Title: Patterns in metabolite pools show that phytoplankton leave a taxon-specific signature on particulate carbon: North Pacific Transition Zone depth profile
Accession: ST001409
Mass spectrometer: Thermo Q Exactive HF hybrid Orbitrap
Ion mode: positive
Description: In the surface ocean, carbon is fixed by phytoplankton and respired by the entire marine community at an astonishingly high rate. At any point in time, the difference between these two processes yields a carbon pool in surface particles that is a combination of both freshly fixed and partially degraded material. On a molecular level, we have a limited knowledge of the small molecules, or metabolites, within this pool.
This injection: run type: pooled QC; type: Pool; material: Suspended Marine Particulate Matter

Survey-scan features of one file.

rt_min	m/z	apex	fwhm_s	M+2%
10.87	603.065	3.1e5	41	-
10.89	552.060	2.7e6	45	-
10.89	551.061	2.0e6	45	-
10.89	446.053	1.7e6	47	61
10.89	499.057	9.3e5	46	-
10.89	872.076	7.9e5	43	-
10.89	875.072	7.6e5	42	46
10.89	606.061	7.6e5	41	-
10.89	501.054	7.2e5	44	-
10.89	419.552	5.7e5	36	-
10.89	445.055	5.6e5	44	-
10.89	283.050	5.0e5	48	-
10.89	604.064	4.3e5	40	-
10.89	395.047	3.8e5	45	-
10.89	870.079	3.4e5	42	-
10.90	713.066	1.9e7	52	78
10.90	711.069	1.6e7	52	-
10.90	717.060	8.4e6	52	41
10.90	709.072	7.5e6	57	-
10.90	179.074	4.4e6	11	5
10.90	74.097	3.8e6	7	-
10.90	338.050	3.0e6	56	-
10.90	553.058	2.7e6	45	-
10.90	340.047	2.4e6	56	-
10.90	554.057	2.3e6	45	-
10.90	177.043	1.8e6	58	-
10.90	179.040	1.8e6	56	-
10.90	555.055	1.6e6	43	-
10.90	336.053	1.4e6	63	-
10.90	721.055	1.1e6	51	27
10.90	605.063	8.5e5	43	-
10.90	607.060	8.5e5	45	49
10.90	874.073	8.3e5	45	-
10.90	393.050	8.0e5	47	-
10.90	285.047	8.0e5	48	-
10.90	497.060	7.5e5	46	-
10.90	181.037	6.1e5	52	-
10.90	287.044	5.3e5	48	-
10.90	442.059	4.7e5	51	-
10.90	417.555	4.2e5	42	-
10.90	420.550	4.0e5	45	-
10.90	549.064	3.8e5	43	-
10.90	503.051	3.4e5	44	-
10.90	337.051	3.2e5	43	-
10.90	166.957	2.9e5	48	-
10.90	713.566	2.9e5	32	-
10.90	658.066	2.7e5	46	-
10.90	495.062	2.6e5	45	-
10.90	170.994	2.6e5	46	-
10.90	714.565	2.6e5	36	-
10.90	341.045	2.4e5	47	-
10.90	392.051	2.4e5	31	-
10.90	712.567	2.4e5	41	-
10.90	172.991	2.2e5	45	-
10.90	551.560	1.9e5	33	-
10.92	114.559	8.6e5	63	-
10.92	418.553	6.2e5	40	-
10.92	95.044	4.5e5	31	-
10.92	117.055	3.1e5	11	-
10.92	552.559	2.6e5	46	-
10.92	554.556	2.0e5	46	-
10.94	450.048	4.1e5	48	-
10.94	71.038	2.1e5	46	-
10.94	472.555	2.0e5	35	-
10.95	194.010	3.6e6	54	80
10.95	342.044	9.3e5	57	-
10.95	154.980	6.1e5	45	-
10.95	181.986	3.4e5	49	-
10.95	170.010	2.5e5	47	-
10.95	344.041	2.3e5	50	-
10.95	217.963	2.1e5	47	-
10.95	715.564	1.9e5	41	-
10.97	116.118	2.4e6	6	-
10.97	115.123	4.7e5	7	-
10.98	104.107	3.6e7	5	-
10.98	198.004	7.4e5	50	-
10.98	152.983	7.2e5	46	-
10.98	87.092	7.0e5	7	-
10.98	207.983	6.3e5	53	-
10.98	205.986	5.6e5	56	-
10.98	183.983	3.5e5	52	48
10.98	219.960	3.2e5	48	60
10.98	209.981	2.9e5	45	-
10.98	164.960	2.8e5	49	-
10.98	172.007	2.1e5	44	-
10.98	126.103	2.1e5	14	-
10.98	209.987	2.0e5	34	-
10.98	156.113	1.9e5	7	-
11.00	186.160	1.3e6	6	-
11.00	198.010	1.1e6	55	32
11.00	130.098	7.5e5	7	-
11.00	93.074	7.0e5	4	-
11.00	289.929	4.5e5	12	65
11.00	156.984	3.5e5	28	-
11.00	287.932	2.8e5	9	-
11.00	167.049	2.4e5	6	-
11.01	126.022	3.7e6	6	5
11.01	245.113	3.1e6	7	-
11.01	193.053	1.1e6	6	-
11.01	90.055	7.1e5	7	-
11.01	159.017	3.3e5	21	38
11.01	257.989	2.3e5	5	85
11.01	185.031	1.8e5	25	-
11.03	182.033	7.8e6	28	44
11.03	141.006	1.2e6	21	44
11.03	90.092	5.5e5	45	-
11.03	157.074	5.3e5	9	-
11.03	230.044	4.8e5	6	-
11.03	183.160	3.9e5	10	-
11.03	110.072	3.8e5	116	-
11.03	198.997	3.5e5	9	54
11.03	186.028	3.2e5	14	-
11.03	156.077	3.0e5	9	-
11.03	130.047	2.3e5	5	-
11.05	132.077	1.7e7	7	1
11.05	101.108	9.5e5	11	-
11.05	240.023	5.2e5	29	51
11.05	128.118	4.8e5	10	-
11.05	148.106	4.0e5	9	-
11.05	100.112	3.1e5	8	-
11.06	135.047	1.8e5	104	-
11.08	172.144	3.7e5	11	-
11.08	144.113	3.0e5	16	-
11.08	85.077	2.2e5	38	-
11.09	218.139	5.0e5	8	-
11.13	239.021	6.1e5	39	-
11.13	241.019	2.4e5	212	-
11.13	148.043	2.0e5	9	-
11.14	258.110	4.2e6	10	2
11.14	151.035	1.3e6	215	-
11.14	192.062	5.9e5	214	-
11.14	153.033	1.9e5	215	-
11.14	437.997	1.9e5	39	-
11.22	82.014	6.0e5	52	-
11.22	157.170	3.7e5	47	-
11.22	131.118	2.8e5	73	-
11.23	303.118	6.5e5	8	-
11.25	147.076	2.6e6	8	-
11.25	209.048	1.8e6	9	4
11.25	130.050	1.7e6	8	-
11.25	84.045	3.2e5	9	-
11.26	186.124	3.4e5	196	-
11.28	124.087	8.5e5	218	-
11.28	84.081	6.3e5	236	-
11.28	90.092	5.8e5	54	-
11.28	132.102	4.2e5	65	-
11.28	101.071	3.9e5	68	-
11.28	126.066	3.8e5	20	-
11.28	73.077	3.4e5	28	-
11.29	275.124	1.8e5	10	-
11.34	119.090	3.9e5	65	-
11.37	125.071	4.2e5	316	-
11.38	95.061	2.1e6	213	-
11.40	171.113	1.3e6	195	-
11.41	112.087	1.0e6	205	-
11.41	114.092	4.0e5	38	-
11.43	99.056	3.4e5	38	-
11.46	275.091	2.7e5	157	-
11.46	125.082	2.5e5	45	-
11.49	333.129	2.0e6	11	3
11.50	76.076	1.9e5	50	-
11.52	126.066	4.2e5	18	-
11.52	130.159	1.9e5	193	-
11.60	372.190	7.3e5	9	-
11.61	90.055	9.2e5	12	-
11.67	104.071	1.1e6	17	-
11.79	180.062	3.0e5	12	15
11.82	76.040	4.7e5	13	-
11.82	148.060	3.2e5	9	-
11.82	296.046	2.5e5	176	-
11.93	118.061	4.8e5	9	-
11.96	97.992	5.6e5	58	-
11.96	125.082	2.5e5	155	-
11.97	102.128	1.5e6	131	-
11.97	126.066	4.1e5	22	-
11.97	88.076	3.6e5	186	-
12.02	99.056	3.3e5	59	-
12.02	130.098	2.4e5	37	-
12.03	179.054	4.1e5	215	-
12.03	63.064	3.3e5	63	-
12.03	103.087	3.0e5	37	-
12.06	178.123	2.2e5	64	-
12.08	353.055	6.3e5	15	-
12.08	132.102	3.7e5	24	-
12.08	348.070	1.8e5	15	-
12.11	97.992	5.9e5	11	-
12.22	143.067	2.0e5	44	-
12.23	148.060	2.5e6	8	-
12.23	312.040	8.3e5	77	-
12.23	130.050	5.5e5	7	-
12.23	84.045	3.3e5	7	-
12.23	252.083	2.4e5	7	13
12.29	62.061	1.6e7	86	-
12.38	114.092	4.0e5	126	-
12.44	88.113	1.9e6	199	-
12.49	184.073	9.6e5	17	-
12.49	418.160	1.9e5	10	-
12.55	134.045	1.9e5	9	-
12.56	132.102	3.5e5	136	-
12.61	104.071	4.0e5	121	-
12.65	166.064	4.6e6	216	-
12.67	84.064	3.2e5	52	-
12.70	95.044	5.2e5	194	-
12.72	138.027	2.2e5	216	-
12.75	61.040	1.0e6	180	-
12.79	355.934	9.7e5	184	-
12.79	90.092	5.7e5	145	-
12.79	101.071	3.9e5	79	-
12.79	64.016	3.1e5	213	-
12.79	99.056	3.0e5	14	-
13.07	227.081	2.3e5	8	17
13.11	166.046	1.3e6	201	-
13.11	168.044	2.0e5	150	-
13.23	353.936	2.3e6	179	-
13.32	312.040	4.2e5	97	-
13.37	63.064	2.7e5	100	-
13.43	101.071	3.6e5	34	-
13.43	201.039	3.3e5	213	-
13.45	87.092	3.1e5	31	-
13.46	181.031	3.0e6	213	-
13.57	84.064	2.9e5	34	-
13.60	99.056	2.7e5	41	-
13.67	87.092	2.8e5	15	-
13.69	82.014	7.5e5	164	-
13.69	100.025	2.8e5	215	-
13.69	125.045	2.2e5	215	-
13.69	165.064	2.1e5	196	-
13.73	124.044	1.1e6	215	-
13.79	87.092	2.4e5	30	-
13.81	166.071	3.4e5	216	-
13.81	167.068	3.2e5	216	-
13.85	142.052	5.7e5	216	-
13.97	313.000	8.9e5	213	-
13.97	314.997	2.5e5	213	-
13.99	122.006	2.2e5	212	-
14.05	164.067	3.2e7	216	-
14.05	62.061	1.1e7	101	-
14.05	235.913	1.4e6	556	-
14.05	199.041	1.1e6	213	-
14.05	180.044	7.6e5	215	-
14.05	143.048	7.0e5	217	-
14.05	225.021	6.3e5	213	-
14.05	197.008	5.8e5	182	-
14.05	314.001	2.8e5	213	-
14.05	103.956	2.5e5	177	-
14.05	227.018	1.9e5	213	-
14.05	226.021	1.8e5	169	-
14.05	207.073	1.8e5	150	-
14.07	101.071	2.8e5	8	-
14.10	269.010	3.9e5	213	-
14.11	139.018	2.6e6	216	-
14.11	86.072	2.0e5	66	-
14.22	123.040	2.6e7	216	14
14.22	183.028	8.5e5	213	-
14.31	99.056	2.6e5	11	-
14.40	88.076	3.0e5	45	-
14.40	200.042	2.8e5	213	-
14.43	71.061	2.3e5	71	-
14.49	97.992	7.9e5	145	-
14.50	367.094	4.4e5	19	-
14.52	142.054	1.8e5	215	-
14.58	411.989	3.0e5	33	-
14.60	60.064	6.4e5	24	-
14.60	90.092	4.9e5	30	-
14.60	101.071	3.0e5	37	-
14.64	116.144	1.1e6	19	-
14.64	461.928	2.5e5	32	-
14.64	252.977	2.0e5	31	-
14.64	246.028	1.9e5	41	-
14.65	133.028	2.2e7	24	5
14.65	248.021	1.5e7	21	9
14.65	465.926	8.4e6	24	30
14.65	391.958	7.2e6	29	26
14.65	363.015	6.5e6	16	-
14.65	593.003	5.4e6	16	24
14.65	478.009	4.7e6	16	16
14.65	317.991	4.4e6	31	21
14.65	580.919	3.7e6	23	37
14.65	707.997	3.3e6	16	-
14.65	695.913	3.1e6	21	44
14.65	230.995	3.0e6	21	-
14.65	350.932	1.7e6	30	-
14.65	810.907	1.3e6	17	56
14.65	822.991	1.1e6	14	38
14.65	709.994	1.0e6	14	12
14.65	365.010	7.9e5	16	-
14.65	294.975	7.0e5	30	-
14.65	494.869	5.6e5	33	47
14.65	333.968	4.8e5	30	-
14.65	368.942	4.8e5	26	-
14.65	292.942	4.7e5	36	-
14.65	481.903	4.2e5	25	-
14.65	366.909	4.0e5	30	-
14.65	460.983	3.6e5	14	-
14.65	765.494	3.1e5	8	20
14.65	98.072	3.1e5	135	-
14.65	407.936	2.9e5	23	-
14.65	699.907	2.8e5	17	12
14.65	422.898	2.3e5	40	-
14.65	584.913	2.0e5	18	-
14.67	278.961	9.1e5	36	-
14.67	277.965	6.1e5	36	-
14.67	575.977	4.9e5	15	28
14.67	293.991	3.5e5	30	-
14.67	469.918	3.5e5	21	-
14.67	367.958	3.2e5	26	-
14.67	232.991	3.0e5	22	-
14.67	249.020	3.0e5	19	-
14.67	596.897	2.8e5	23	-
14.67	60.058	2.2e5	20	-
14.67	364.013	2.1e5	18	-
14.67	448.899	1.9e5	24	-
14.69	95.044	5.6e5	32	-
14.70	114.559	8.7e5	127	-
14.70	352.928	4.3e5	29	-
14.70	708.996	3.8e5	14	-
14.70	511.895	2.9e5	32	-
14.70	395.950	2.1e5	25	-
14.70	73.532	1.9e5	76	-
14.72	84.064	3.2e5	145	-
14.72	137.983	1.9e5	37	-
14.76	296.972	1.8e5	26	-
14.88	84.081	4.7e5	26	-
14.91	101.071	3.1e5	99	-
14.93	276.964	4.4e6	37	-
14.93	124.087	6.1e5	22	-
14.93	161.970	1.9e5	43	-
14.94	244.024	1.3e7	44	-
14.94	265.003	7.6e5	50	-
14.94	420.901	6.1e5	39	-
14.94	292.014	4.1e5	52	-
14.96	221.008	1.2e6	44	-
14.96	223.005	2.0e5	42	-
15.05	95.044	5.3e5	297	-
15.05	363.960	2.1e5	28	-
15.07	144.982	1.2e7	653	-
15.07	250.988	7.1e6	101	-
15.07	202.997	4.1e6	46	15
15.07	246.021	2.1e6	43	-
15.07	260.001	9.6e5	43	-
15.07	268.014	7.6e5	101	-
15.07	384.934	4.3e5	48	-
15.07	114.092	4.0e5	90	-
15.07	218.975	3.0e5	46	-
15.08	124.087	6.2e5	93	-
15.08	116.144	5.1e5	16	-
15.11	97.992	4.6e5	15	-
15.13	119.090	3.5e5	168	-
15.13	147.984	2.5e5	646	-
15.17	110.072	2.8e5	167	-
15.22	146.980	5.4e6	648	-
15.22	233.915	1.6e6	556	-
15.22	237.911	3.4e5	280	-
15.22	224.979	1.8e5	55	-
15.23	284.004	5.4e5	62	-
15.23	348.967	4.0e5	63	-
15.23	312.040	3.5e5	28	-
15.23	338.342	3.3e5	96	-
15.23	282.279	2.6e5	379	-
15.23	103.956	2.5e5	96	-
15.23	296.046	2.0e5	379	-
15.34	90.092	4.9e5	79	-
15.34	99.056	2.3e5	69	-
15.58	84.081	4.5e5	41	-
15.63	145.985	5.4e5	649	-
15.63	99.056	2.2e5	15	-
15.74	118.065	2.7e5	290	-
15.95	116.144	5.9e5	410	-
15.99	112.087	5.4e5	131	-
16.06	165.064	1.9e5	253	-
16.19	88.076	3.0e5	76	-
16.25	84.081	3.9e5	31	-
16.25	64.016	2.2e5	62	-
16.34	180.044	6.8e5	414	-
16.40	62.061	5.2e6	421	-
16.49	88.076	3.0e5	71	-
16.49	126.066	2.8e5	187	-
16.54	124.087	5.0e5	20	-
16.68	166.064	4.3e6	417	-
16.68	84.081	4.5e5	46	-
16.69	104.082	2.1e5	65	-
16.72	82.014	7.5e5	125	-
16.92	124.087	4.8e5	7	-
17.07	124.087	5.1e5	13	-
17.09	90.092	4.8e5	56	-
17.30	124.087	4.4e5	21	-
17.54	114.092	4.3e5	148	-
17.54	170.068	3.6e5	17	-
17.59	84.081	3.6e5	36	-
17.74	112.087	4.7e5	219	-
17.77	124.087	4.8e5	20	-
17.89	84.081	3.5e5	11	-
17.95	82.014	8.3e5	87	-
17.95	100.025	5.4e5	55	-
18.09	244.024	1.7e6	3	-
18.09	87.092	7.5e5	4	-
18.09	202.997	6.5e5	3	-
18.09	101.071	5.7e5	4	-
18.09	99.056	2.2e5	272	-
18.10	124.087	4.6e5	11	-
